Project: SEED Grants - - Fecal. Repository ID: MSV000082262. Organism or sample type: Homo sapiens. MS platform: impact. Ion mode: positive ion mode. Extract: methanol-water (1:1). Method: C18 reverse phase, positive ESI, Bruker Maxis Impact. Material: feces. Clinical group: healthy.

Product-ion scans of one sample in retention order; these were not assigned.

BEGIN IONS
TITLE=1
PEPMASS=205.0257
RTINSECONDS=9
84.9596 100
98.9872 54
105.0336 15
116.9977 18
135.0064 20
138.9649 16
156.9772 21
163.0044 15
174.9867 53
184.9717 20
END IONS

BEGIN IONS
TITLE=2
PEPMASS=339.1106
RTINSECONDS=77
105.0328 9
120.0806 12
127.0094 8
136.0763 17
163.0312 8
163.0785 11
181.0889 8
258.9651 20
276.9785 10
337.1040 100
END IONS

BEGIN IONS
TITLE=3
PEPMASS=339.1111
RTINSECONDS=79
120.0835 8
136.0755 17
145.0179 8
163.0750 8
181.0375 11
198.9959 11
215.0213 10
258.9649 29
259.1260 9
337.1053 100
END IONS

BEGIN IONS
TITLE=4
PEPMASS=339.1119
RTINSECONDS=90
105.0328 12
136.0753 14
162.0558 12
220.0319 10
254.0359 10
258.9627 14
264.0177 15
282.0275 48
300.0384 11
337.1060 100
END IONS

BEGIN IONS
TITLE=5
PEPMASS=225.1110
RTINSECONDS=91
116.0496 14
144.0456 26
156.9764 31
162.0556 100
174.9853 67
184.9704 37
192.0341 15
210.0431 25
210.0782 17
220.0300 16
END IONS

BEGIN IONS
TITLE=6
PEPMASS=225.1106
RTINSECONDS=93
105.0348 14
134.0593 11
144.0458 14
156.9745 12
162.0566 100
174.9857 34
184.9686 28
192.0356 19
210.0453 16
220.0289 26
END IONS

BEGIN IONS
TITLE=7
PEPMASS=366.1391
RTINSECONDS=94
120.0814 15
136.0756 15
172.1158 12
220.0279 11
238.0393 11
246.0093 13
256.0477 15
264.0191 46
282.0295 100
300.0401 15
END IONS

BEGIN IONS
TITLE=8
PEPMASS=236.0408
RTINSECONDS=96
120.0815 12
134.0611 21
144.0439 23
147.0121 15
149.0107 12
162.0541 100
163.0618 11
210.0462 19
216.9451 31
220.0291 11
END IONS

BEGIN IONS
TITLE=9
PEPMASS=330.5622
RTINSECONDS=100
105.0346 15
149.0603 58
162.0555 100
210.0447 16
220.0282 17
238.0403 35
256.0502 30
264.0184 29
282.0304 85
300.0403 21
END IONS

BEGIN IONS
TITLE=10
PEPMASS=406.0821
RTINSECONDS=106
163.0740 14
217.0399 15
233.0793 19
235.0474 17
238.0390 14
256.0505 18
264.0187 35
282.0291 100
283.0345 14
300.0400 12
END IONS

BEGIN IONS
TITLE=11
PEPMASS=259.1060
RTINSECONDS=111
84.0818 20
107.0498 16
155.0393 16
173.0487 28
191.0591 21
199.0307 23
217.0403 57
234.9536 100
235.0522 20
252.9620 39
END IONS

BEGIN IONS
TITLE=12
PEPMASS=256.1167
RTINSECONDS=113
84.9608 18
110.0731 16
198.9328 12
216.9407 22
217.0396 17
234.9531 100
235.9536 25
236.9496 16
252.9597 40
256.1156 15
END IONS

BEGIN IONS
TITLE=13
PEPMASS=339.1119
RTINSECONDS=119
105.0331 19
120.0803 7
121.0879 7
233.9701 6
258.9644 23
276.9741 6
295.0954 7
308.9091 6
337.1063 100
339.1076 7
END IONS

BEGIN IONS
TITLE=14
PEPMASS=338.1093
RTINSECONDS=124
120.0802 100
185.0510 20
198.9977 24
203.0583 21
215.0265 19
221.0685 27
258.9658 75
294.9172 58
312.9283 37
338.1095 64
END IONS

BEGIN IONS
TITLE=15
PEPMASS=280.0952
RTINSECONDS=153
92.0499 35
108.0448 56
122.0720 9
124.0876 100
125.0902 8
156.0124 47
186.0346 14
204.0448 60
205.0481 6
213.1151 19
END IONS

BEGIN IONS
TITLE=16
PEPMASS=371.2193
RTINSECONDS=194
98.9875 6
111.0559 74
157.0622 100
158.0645 7
211.0295 10
229.0397 20
269.0345 8
271.0590 10
325.2163 6
371.2195 84
END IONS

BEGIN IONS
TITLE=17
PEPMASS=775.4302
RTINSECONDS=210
133.0876 1
229.1549 1
401.1852 1
415.1685 1
440.1966 2
585.2463 1
587.2487 1
589.2294 2
607.2428 1
775.4308 100
END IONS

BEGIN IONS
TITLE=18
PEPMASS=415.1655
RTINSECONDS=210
189.0443 5
209.0500 8
227.0607 41
245.0713 100
246.0744 12
263.0818 95
264.0858 12
281.0925 5
415.1648 7
END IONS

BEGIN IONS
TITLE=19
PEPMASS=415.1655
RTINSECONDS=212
189.0451 6
209.0495 8
227.0606 36
228.0636 4
245.0715 100
246.0755 9
263.0815 99
264.0859 12
281.0922 6
415.1657 7
END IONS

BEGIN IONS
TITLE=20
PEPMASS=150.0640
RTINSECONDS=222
77.0385 18
95.0497 28
105.0353 100
106.0389 8
END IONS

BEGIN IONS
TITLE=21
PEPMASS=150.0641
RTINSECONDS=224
77.0388 26
95.0491 27
105.0358 100
106.0368 7
END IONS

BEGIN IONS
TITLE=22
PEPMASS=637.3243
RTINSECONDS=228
343.1668 39
344.1743 100
345.1777 22
469.2580 22
470.2626 8
512.2408 14
513.2445 5
637.3246 47
END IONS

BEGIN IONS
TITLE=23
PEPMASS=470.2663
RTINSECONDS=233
110.0718 15
156.0779 27
166.0876 18
180.1024 10
285.1607 8
344.1727 10
345.1822 100
346.1849 24
468.3085 14
470.2663 45
END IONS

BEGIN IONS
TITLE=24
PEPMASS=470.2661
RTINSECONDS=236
110.0716 4
126.0921 7
156.0775 9
166.0876 8
180.1040 6
344.1739 6
345.1824 100
346.1849 23
468.3066 5
470.2665 60
END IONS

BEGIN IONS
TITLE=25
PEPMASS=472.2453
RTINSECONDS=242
124.0755 5
168.0666 8
180.1032 100
181.1061 16
303.1715 18
304.1746 5
347.1612 21
348.1656 5
END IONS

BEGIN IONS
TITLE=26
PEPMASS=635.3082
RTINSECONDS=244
180.1041 9
343.1299 19
401.1397 26
402.1415 7
508.2133 34
509.2194 9
510.2245 100
511.2278 34
633.2969 28
635.3091 40
END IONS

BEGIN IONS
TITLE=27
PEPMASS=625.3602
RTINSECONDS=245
301.1568 6
344.1748 12
468.2508 36
469.2546 12
540.0076 11
593.3345 29
594.3378 12
595.3448 6
622.0298 100
623.0331 24
END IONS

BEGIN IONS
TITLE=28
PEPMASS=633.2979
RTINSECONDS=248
126.0924 9
180.1028 26
383.1319 22
401.1405 87
402.1437 15
508.2127 100
509.2164 31
526.2209 24
595.3542 14
633.3005 69
END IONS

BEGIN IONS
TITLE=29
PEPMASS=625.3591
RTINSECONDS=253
344.1745 6
468.2497 20
469.2532 7
477.9888 4
540.0064 11
558.0161 4
593.3334 14
594.3370 6
622.0295 100
623.0319 25
END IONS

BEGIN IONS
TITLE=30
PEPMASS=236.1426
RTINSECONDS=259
124.1130 6
136.0535 43
137.0565 4
138.0503 12
142.1236 100
143.1268 7
END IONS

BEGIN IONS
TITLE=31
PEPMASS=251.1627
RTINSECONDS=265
109.1017 5
134.0471 28
152.0558 5
165.0240 15
182.0509 100
183.0506 13
194.0514 5
225.0435 4
243.0583 7
251.1667 5
END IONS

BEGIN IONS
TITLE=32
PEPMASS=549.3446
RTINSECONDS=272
299.1768 58
300.1844 100
301.1905 46
302.1947 7
424.2609 44
425.2666 30
426.2755 32
427.2794 9
549.3448 61
END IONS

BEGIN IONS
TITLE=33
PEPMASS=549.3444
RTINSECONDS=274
299.1768 57
300.1842 100
301.1883 23
424.2607 17
425.2679 22
426.2731 9
549.3445 33
END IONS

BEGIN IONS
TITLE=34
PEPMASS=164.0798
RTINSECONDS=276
77.0392 20
84.9603 5
95.0493 30
105.0353 100
106.0392 7
END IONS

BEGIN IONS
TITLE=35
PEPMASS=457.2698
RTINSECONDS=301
121.0992 4
133.1014 7
147.1167 3
149.0983 7
159.1172 4
194.0842 4
261.1615 6
455.2397 4
455.2705 4
457.2693 100
END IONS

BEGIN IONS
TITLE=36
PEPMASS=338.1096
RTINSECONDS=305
147.0777 23
149.0968 32
213.1051 21
252.1311 23
258.9674 27
287.1524 30
293.2021 23
318.6902 23
336.2474 38
338.1087 100
END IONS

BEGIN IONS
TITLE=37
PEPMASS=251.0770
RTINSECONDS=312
116.0143 16
130.0103 59
139.0169 100
149.0230 34
181.0175 24
195.0139 53
204.0201 32
207.0350 16
225.0446 27
243.0550 35
END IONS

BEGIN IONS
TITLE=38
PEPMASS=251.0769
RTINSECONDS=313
116.0124 27
130.0105 100
139.0162 84
149.0234 51
181.0182 25
195.0154 85
204.0201 47
207.0341 22
225.0461 24
243.0564 48
END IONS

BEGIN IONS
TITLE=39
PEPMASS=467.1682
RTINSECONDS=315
245.0800 100
246.0829 14
464.3183 8
465.2842 21
END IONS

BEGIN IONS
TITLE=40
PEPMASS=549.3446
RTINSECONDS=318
134.0968 17
180.1032 100
181.1066 12
255.1507 10
257.1662 37
258.1693 7
547.3597 8
END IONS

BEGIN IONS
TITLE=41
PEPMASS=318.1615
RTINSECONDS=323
80.0499 7
121.0888 5
138.0915 8
180.1031 100
181.1069 10
206.0501 19
224.0604 37
240.0545 6
242.0710 45
243.0753 5
END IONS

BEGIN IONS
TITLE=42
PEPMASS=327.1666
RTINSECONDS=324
180.1033 100
181.1072 10
206.0499 13
224.0600 27
242.0720 30
END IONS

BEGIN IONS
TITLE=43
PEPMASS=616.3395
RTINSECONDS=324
148.0743 16
180.1033 74
181.1064 9
202.0852 60
315.1696 100
316.1729 13
327.1695 29
349.1451 11
367.1557 18
510.2292 12
END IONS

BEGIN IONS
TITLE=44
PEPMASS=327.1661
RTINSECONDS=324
95.0851 5
120.0813 6
138.0922 10
180.1036 100
181.1061 8
206.0488 14
224.0617 32
242.0712 42
248.1654 6
293.2167 6
END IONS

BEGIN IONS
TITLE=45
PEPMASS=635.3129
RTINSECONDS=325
180.1042 26
331.1360 10
349.1457 49
350.1500 11
367.1555 100
368.1582 20
456.2195 27
510.2293 35
511.2328 11
635.3148 33
END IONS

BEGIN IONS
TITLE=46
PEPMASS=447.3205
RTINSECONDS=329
133.0665 1
153.1010 4
181.0958 1
235.1327 1
429.3094 1
431.2414 1
444.2921 13
445.2973 4
447.3206 100
END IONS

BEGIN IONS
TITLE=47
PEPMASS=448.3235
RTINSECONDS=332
133.0659 8
147.1169 5
153.1013 7
156.0407 5
271.2081 6
429.3056 5
431.2409 10
445.2956 100
446.3000 21
448.3238 48
END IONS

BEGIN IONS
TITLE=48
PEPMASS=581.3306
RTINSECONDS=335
337.1034 1
479.2300 1
519.2949 1
521.3116 1
523.3254 2
524.3324 1
561.3179 1
563.3190 3
579.3148 21
581.3302 100
END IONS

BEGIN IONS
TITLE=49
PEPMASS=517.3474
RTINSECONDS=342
431.2482 4
445.2271 12
446.2291 4
447.2430 6
465.2489 4
499.3141 4
514.3244 8
515.3328 35
515.3688 33
517.3484 100
END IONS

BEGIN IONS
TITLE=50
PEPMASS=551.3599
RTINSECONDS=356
124.0767 7
136.1131 55
137.1160 9
180.1030 100
181.1065 14
259.1822 48
260.1854 10
426.2762 15
548.3788 8
549.3736 10
END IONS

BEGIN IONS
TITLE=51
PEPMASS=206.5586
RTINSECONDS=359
77.0402 15
95.0495 16
105.0348 88
106.0387 6
117.0020 8
160.9929 35
179.0023 54
197.0139 100
198.0192 7
END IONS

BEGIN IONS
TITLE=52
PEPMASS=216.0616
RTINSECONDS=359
77.0391 14
95.0495 19
105.0345 98
117.0016 5
160.9919 31
179.0029 61
197.0135 100
198.0175 5
END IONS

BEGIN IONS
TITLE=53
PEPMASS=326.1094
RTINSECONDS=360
105.0343 91
106.0376 7
149.0605 100
150.0647 9
181.0362 5
199.0472 12
207.0518 4
215.0241 5
225.0610 9
303.0708 4
END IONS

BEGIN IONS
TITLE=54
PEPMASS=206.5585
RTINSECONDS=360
77.0394 13
95.0490 16
105.0346 100
106.0373 6
117.0008 9
160.9919 31
179.0037 66
180.0054 5
197.0138 98
198.0164 8
END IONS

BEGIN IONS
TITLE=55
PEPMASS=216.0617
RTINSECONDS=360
77.0387 10
95.0492 16
105.0346 98
106.0376 8
117.0022 7
160.9920 30
179.0026 62
197.0139 100
198.0175 5
END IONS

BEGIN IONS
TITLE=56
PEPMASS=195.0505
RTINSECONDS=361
56.9663 7
77.0400 9
95.0495 24
105.0363 100
117.0015 8
119.0852 6
131.0213 15
135.0447 9
160.9908 17
179.0040 48
END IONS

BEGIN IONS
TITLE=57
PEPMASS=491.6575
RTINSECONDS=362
105.0341 46
149.0607 70
215.0240 11
285.0664 10
334.0981 100
335.1011 13
371.0818 15
389.0923 10
475.1079 35
476.1111 10
END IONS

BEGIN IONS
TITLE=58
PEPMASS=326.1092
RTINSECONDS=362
95.0502 7
105.0343 87
106.0376 8
149.0609 100
150.0632 8
181.0354 6
199.0461 16
225.0617 11
303.0724 7
END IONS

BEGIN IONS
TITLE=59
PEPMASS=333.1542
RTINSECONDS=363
105.0343 44
149.0608 100
150.0641 13
179.0029 6
197.0137 10
215.0242 13
END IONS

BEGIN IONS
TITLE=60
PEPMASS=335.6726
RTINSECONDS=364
105.0333 68
106.0369 24
149.0606 100
150.0641 62
160.0437 15
179.0045 14
186.0611 10
197.0146 22
215.0246 28
247.0857 9
END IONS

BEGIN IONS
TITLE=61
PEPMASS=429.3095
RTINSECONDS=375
105.0691 3
121.1020 2
123.1176 3
133.1019 3
159.1185 3
161.1322 2
309.1761 3
427.2442 3
427.3054 4
429.3094 100
END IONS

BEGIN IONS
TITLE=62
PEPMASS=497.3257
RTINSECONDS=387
86.0967 4
104.1075 21
125.0004 5
165.0917 7
184.0742 100
185.0792 6
333.2409 15
478.3298 4
495.3127 14
497.3260 80
END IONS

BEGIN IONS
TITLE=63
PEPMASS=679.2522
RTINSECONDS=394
335.1917 7
337.1062 100
338.1096 25
353.2001 7
365.1378 88
366.1416 18
END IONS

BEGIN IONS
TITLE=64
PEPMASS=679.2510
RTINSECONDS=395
337.1065 100
338.1093 21
365.1371 84
366.1414 16
END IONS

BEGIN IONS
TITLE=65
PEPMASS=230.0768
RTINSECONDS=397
77.0392 10
95.0491 12
105.0341 90
106.0375 9
117.0008 6
160.9930 26
179.0027 47
196.9819 4
197.0144 91
215.0243 100
END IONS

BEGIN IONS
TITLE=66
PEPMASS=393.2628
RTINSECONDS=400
109.1031 6
319.2017 6
327.1862 8
337.2078 20
345.1976 13
351.1855 27
352.1913 7
355.2072 6
369.1950 23
393.2630 100
END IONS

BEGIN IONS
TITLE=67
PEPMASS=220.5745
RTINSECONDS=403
77.0391 13
95.0487 11
105.0342 66
117.0017 6
160.9926 19
179.0040 43
197.0135 66
215.0246 100
216.0256 6
217.0778 5
END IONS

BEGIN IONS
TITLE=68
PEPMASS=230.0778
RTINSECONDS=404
77.0389 5
95.0496 12
105.0346 79
160.9920 19
179.0027 41
197.0138 68
215.0233 100
216.0289 5
END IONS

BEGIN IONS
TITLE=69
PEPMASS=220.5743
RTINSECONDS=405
77.0400 10
95.0490 14
105.0355 73
106.0371 11
117.0023 11
160.9923 20
179.0027 44
197.0129 68
215.0242 100
216.0274 10
END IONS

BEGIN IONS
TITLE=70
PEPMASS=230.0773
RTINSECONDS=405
77.0385 8
95.0498 8
105.0345 68
160.9917 17
179.0031 42
197.0136 65
215.0241 100
END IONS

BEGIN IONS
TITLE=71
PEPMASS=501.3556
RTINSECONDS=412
133.0871 1
257.1681 2
291.2322 1
335.2572 2
433.2704 2
451.2730 2
498.3306 7
499.3412 25
499.3726 19
501.3546 100
END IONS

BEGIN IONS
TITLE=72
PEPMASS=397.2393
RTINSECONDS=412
319.1944 20
337.2057 100
338.2095 21
355.2165 24
395.2766 7
END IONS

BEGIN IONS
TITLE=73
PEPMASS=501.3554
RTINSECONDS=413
415.2527 12
433.2633 32
434.2669 7
451.2739 60
452.2769 13
498.3282 5
499.3427 28
501.3533 100
END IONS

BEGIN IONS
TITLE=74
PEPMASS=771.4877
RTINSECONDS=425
133.0871 1
353.2007 2
357.2803 1
371.2132 1
395.2254 1
397.2726 8
398.2765 2
449.2581 1
709.4738 1
771.4883 100
END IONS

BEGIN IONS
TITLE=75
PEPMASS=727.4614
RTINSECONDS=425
133.0869 1
724.4863 1
727.4616 100
END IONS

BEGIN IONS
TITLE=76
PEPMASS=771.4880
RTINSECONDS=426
353.2007 1
371.2115 1
768.5131 1
771.4881 100
END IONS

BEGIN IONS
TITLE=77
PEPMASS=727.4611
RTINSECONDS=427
133.0865 1
724.4797 1
727.4622 100
END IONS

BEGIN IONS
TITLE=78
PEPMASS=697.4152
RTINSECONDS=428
339.2225 2
357.2328 6
358.2360 1
375.2430 3
639.4100 2
639.4893 4
640.4897 2
694.4786 2
695.4448 1
697.4150 100
END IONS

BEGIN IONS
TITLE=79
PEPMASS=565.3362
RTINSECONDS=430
507.3308 4
508.3346 1
562.4019 3
563.3611 13
565.3363 100
END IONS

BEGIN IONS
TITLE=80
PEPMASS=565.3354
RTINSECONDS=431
507.3300 4
508.3339 1
562.4012 5
563.3605 27
565.3359 100
END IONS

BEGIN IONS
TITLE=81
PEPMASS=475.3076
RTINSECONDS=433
89.0598 4
133.0868 4
165.0924 30
166.0950 3
251.0854 3
472.3000 17
472.8016 10
473.3463 56
475.3085 100
END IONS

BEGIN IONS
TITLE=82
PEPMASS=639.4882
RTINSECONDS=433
321.2121 7
339.2227 64
340.2259 13
357.2327 100
358.2358 20
375.2428 48
376.2473 11
636.4183 7
637.4192 27
639.4878 25
END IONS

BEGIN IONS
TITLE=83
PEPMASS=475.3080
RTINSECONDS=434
89.0598 4
133.0885 3
165.0922 16
166.0940 2
177.1127 2
472.3003 15
472.8007 10
473.3462 43
475.3083 100
END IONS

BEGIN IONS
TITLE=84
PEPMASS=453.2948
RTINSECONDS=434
89.0601 3
133.0866 4
233.0727 2
251.0799 2
277.0976 3
428.2733 2
450.2869 26
450.7883 16
451.2904 7
453.2956 100
END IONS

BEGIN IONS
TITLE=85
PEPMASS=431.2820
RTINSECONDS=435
165.0927 15
166.0936 7
233.0701 7
251.0842 6
271.2072 10
428.2735 56
428.7755 44
429.2803 19
429.3199 100
431.2817 87
END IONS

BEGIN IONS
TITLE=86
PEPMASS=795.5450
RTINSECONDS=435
793.5291 1
795.5454 100
END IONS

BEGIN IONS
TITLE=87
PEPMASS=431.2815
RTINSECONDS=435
165.0913 8
207.0538 5
233.0703 4
251.0845 5
277.0997 8
406.7675 5
428.2739 41
428.7738 38
429.3195 100
431.2814 86
END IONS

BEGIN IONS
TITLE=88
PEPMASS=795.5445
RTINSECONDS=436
793.5267 1
795.5447 100
END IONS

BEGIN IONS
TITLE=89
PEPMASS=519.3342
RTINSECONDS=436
89.0601 2
133.0871 3
144.0777 2
177.1141 2
289.1640 1
516.3265 8
516.8275 6
517.3712 28
519.3348 100
END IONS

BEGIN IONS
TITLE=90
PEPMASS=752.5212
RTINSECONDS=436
751.5185 100
752.5222 35
END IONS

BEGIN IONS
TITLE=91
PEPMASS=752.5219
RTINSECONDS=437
751.5184 100
752.5218 35
END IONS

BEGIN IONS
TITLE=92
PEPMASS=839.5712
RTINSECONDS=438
837.5622 1
839.5713 100
END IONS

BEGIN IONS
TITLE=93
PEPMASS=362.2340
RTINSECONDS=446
161.0650 9
163.0290 8
207.0560 18
233.0716 17
249.1175 7
251.0811 21
277.0962 17
321.1236 7
340.2208 13
362.2342 100
END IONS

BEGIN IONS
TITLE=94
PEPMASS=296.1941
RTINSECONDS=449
161.0663 28
163.0286 20
181.0405 21
183.0783 25
189.0455 20
207.0550 60
233.0712 32
251.0821 51
277.0953 33
296.1949 100
END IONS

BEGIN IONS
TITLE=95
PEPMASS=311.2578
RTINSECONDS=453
105.0308 6
149.0618 24
311.2578 100
END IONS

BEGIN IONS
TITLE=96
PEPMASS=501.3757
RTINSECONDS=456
319.1971 3
337.2066 17
338.2091 3
355.2171 2
393.2376 1
443.3342 2
459.3004 1
499.3634 3
501.3766 100
END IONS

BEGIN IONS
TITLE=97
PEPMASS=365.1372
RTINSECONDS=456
95.0860 8
189.0456 8
207.0561 10
251.0780 8
321.2305 12
322.2313 9
337.2065 13
339.2393 8
362.7343 10
365.1375 100
END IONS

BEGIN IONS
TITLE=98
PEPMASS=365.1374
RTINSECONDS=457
123.1166 9
149.0131 13
181.0385 10
207.0589 15
321.2303 17
322.2314 12
323.2290 8
339.2411 13
363.2343 9
365.1367 100
END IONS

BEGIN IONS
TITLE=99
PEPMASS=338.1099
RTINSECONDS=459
81.0696 23
95.0868 31
98.9769 21
109.1009 18
119.0895 18
131.0031 30
149.0127 42
161.0658 24
277.0952 35
338.1093 100
END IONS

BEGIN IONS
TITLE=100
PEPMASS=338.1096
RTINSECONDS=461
93.0706 13
95.0846 21
109.1032 13
112.9900 13
132.1033 12
149.0132 35
165.0933 12
336.1877 13
338.1107 100
END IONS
